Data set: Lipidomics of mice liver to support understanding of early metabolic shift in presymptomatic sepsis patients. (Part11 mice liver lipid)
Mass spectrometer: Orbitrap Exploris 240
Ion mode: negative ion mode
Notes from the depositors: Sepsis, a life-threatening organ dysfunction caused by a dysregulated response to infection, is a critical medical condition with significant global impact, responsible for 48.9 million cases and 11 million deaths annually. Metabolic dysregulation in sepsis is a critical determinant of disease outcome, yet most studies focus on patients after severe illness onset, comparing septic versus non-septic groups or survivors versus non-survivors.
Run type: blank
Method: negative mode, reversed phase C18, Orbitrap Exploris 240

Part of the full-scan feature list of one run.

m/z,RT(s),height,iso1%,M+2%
496.103,421,3.5e4,-,-
519.850,421,3.4e4,-,-
755.761,421,3.1e4,-,-
850.624,421,6.5e4,58,-
781.631,421,2.7e4,-,-
333.895,421,2.7e4,-,-
650.800,422,3.4e4,-,-
248.849,422,3.1e4,-,-
220.845,423,3.4e4,-,-
320.848,423,3.1e4,-,-
227.494,424,2.8e4,-,-
698.791,424,2.8e4,-,-
587.836,425,2.7e4,-,-
374.846,425,2.7e4,-,-
634.762,426,3.4e4,-,-
690.843,426,3.2e4,-,-
716.778,428,2.6e4,-,-
572.791,428,3.0e4,-,-
231.871,429,3.6e4,-,-
774.748,429,2.7e4,-,-
656.809,429,2.6e4,-,-
887.194,430,5.7e4,75,-
758.764,430,3.6e4,-,-
299.919,431,2.7e4,-,-
848.748,432,3.0e4,-,-
684.827,433,2.6e4,-,-
300.004,434,2.9e4,-,-
562.816,434,2.9e4,-,-
500.845,435,3.3e4,-,-
306.858,436,3.3e4,-,-
572.850,436,3.5e4,-,-
273.827,436,2.7e4,-,-
410.898,437,3.6e4,-,-
476.852,438,2.6e4,-,-
306.909,438,2.6e4,-,-
328.880,439,4.1e4,-,-
374.846,439,3.1e4,-,-
774.745,440,3.0e4,-,-
258.952,440,3.0e4,-,-
658.820,440,2.7e4,-,-
452.845,440,2.6e4,-,-
205.988,441,3.9e4,-,-
764.781,442,3.3e4,-,-
590.834,442,3.0e4,-,-
227.796,442,4.1e4,-,-
366.910,442,3.8e4,-,-
619.786,442,2.8e4,-,-
504.804,443,2.6e4,-,-
836.778,444,3.8e4,-,-
690.778,445,2.8e4,-,-
562.817,445,2.7e4,-,-
212.946,446,3.2e4,-,-
371.901,446,3.1e4,-,-
243.947,447,2.6e4,-,-
848.747,448,3.0e4,-,-
320.848,448,2.7e4,-,-
656.808,448,3.6e4,-,-
790.783,448,3.6e4,-,-
764.781,449,3.4e4,-,-
687.775,450,2.8e4,-,-
312.858,450,2.7e4,-,-
690.777,450,3.1e4,-,-
622.789,450,2.8e4,-,-
743.139,452,7.8e4,59,52
871.164,452,4.3e4,-,-
260.983,452,3.0e4,-,-
676.798,452,2.7e4,-,-
869.166,452,3.9e4,-,-
728.811,453,3.0e4,-,-
450.846,453,2.6e4,-,-
503.140,454,2.6e4,-,-
650.801,455,3.3e4,-,-
690.843,455,3.0e4,-,-
346.881,455,2.9e4,-,-
211.949,456,3.6e4,-,-
616.224,456,3.6e4,-,-
365.884,456,8.5e4,-,-
305.936,456,8.3e4,-,-
313.968,456,7.8e4,-,-
239.903,456,7.1e4,-,-
227.894,456,7.0e4,-,-
252.927,456,6.7e4,-,-
319.889,456,6.1e4,-,-
271.921,456,5.9e4,-,-
512.166,456,5.9e4,-,-
892.085,456,5.3e4,-,-
205.988,456,5.0e4,-,-
367.906,456,5.0e4,-,-
246.965,456,5.0e4,-,-
361.890,456,4.1e4,-,-
618.786,456,4.0e4,-,-
227.495,456,4.0e4,-,-
619.786,456,4.0e4,-,-
274.960,456,3.9e4,-,-
275.824,456,3.8e4,-,-
225.002,456,3.6e4,-,-
227.795,456,3.6e4,-,-
231.871,456,3.5e4,-,-
421.842,456,3.5e4,-,-
418.071,456,3.5e4,-,-
